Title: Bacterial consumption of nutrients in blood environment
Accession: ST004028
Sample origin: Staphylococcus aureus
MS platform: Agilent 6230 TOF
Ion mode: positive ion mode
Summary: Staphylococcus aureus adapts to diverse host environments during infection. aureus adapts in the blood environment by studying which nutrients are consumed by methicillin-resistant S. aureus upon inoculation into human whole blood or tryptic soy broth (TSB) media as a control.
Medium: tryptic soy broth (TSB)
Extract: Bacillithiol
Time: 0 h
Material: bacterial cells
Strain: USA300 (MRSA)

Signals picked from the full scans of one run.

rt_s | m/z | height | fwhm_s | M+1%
202 | 142.116 | 8.4e3 | 49 | -
203 | 381.204 | 9.1e3 | 5 | -
203 | 296.271 | 7.1e3 | 32 | -
204 | 579.362 | 8.1e3 | 67 | -
204 | 710.503 | 7.2e3 | 26 | -
204 | 263.183 | 7.0e3 | 16 | -
205 | 342.336 | 1.6e4 | 141 | -
205 | 547.258 | 1.1e4 | 11 | -
205 | 392.293 | 9.3e3 | 47 | -
206 | 138.042 | 1.0e4 | 51 | -
206 | 1045.398 | 8.0e3 | 295 | -
206 | 452.376 | 7.7e3 | 14 | -
207 | 525.274 | 1.5e4 | 16 | -
207 | 459.326 | 1.0e4 | 25 | -
207 | 497.277 | 8.4e3 | 13 | -
207 | 264.197 | 8.2e3 | 73 | -
208 | 552.509 | 2.8e4 | 109 | 25
208 | 518.349 | 1.9e4 | 182 | -
208 | 200.188 | 7.2e3 | 23 | -
209 | 466.334 | 8.9e3 | 13 | -
209 | 561.400 | 8.1e3 | 234 | -
209 | 260.169 | 7.9e3 | 5 | -
209 | 230.179 | 7.5e3 | 38 | -
210 | 235.143 | 1.2e4 | 15 | -
210 | 824.304 | 8.3e3 | 61 | -
210 | 226.103 | 7.7e3 | 7 | -
210 | 350.157 | 7.6e3 | 11 | -
211 | 740.545 | 2.7e4 | 106 | 48
211 | 245.104 | 1.9e4 | 7 | -
211 | 546.406 | 9.2e3 | 183 | -
211 | 155.115 | 7.7e3 | 98 | -
211 | 265.107 | 7.4e3 | 7 | -
212 | 341.269 | 1.1e4 | 15 | -
212 | 579.358 | 7.1e3 | 8 | -
213 | 397.228 | 1.3e4 | 356 | -
214 | 280.168 | 1.3e4 | 32 | -
214 | 881.278 | 1.3e4 | 21 | -
215 | 314.307 | 1.9e4 | 195 | -
215 | 723.514 | 1.6e4 | 142 | -
215 | 424.358 | 1.3e4 | 15 | -
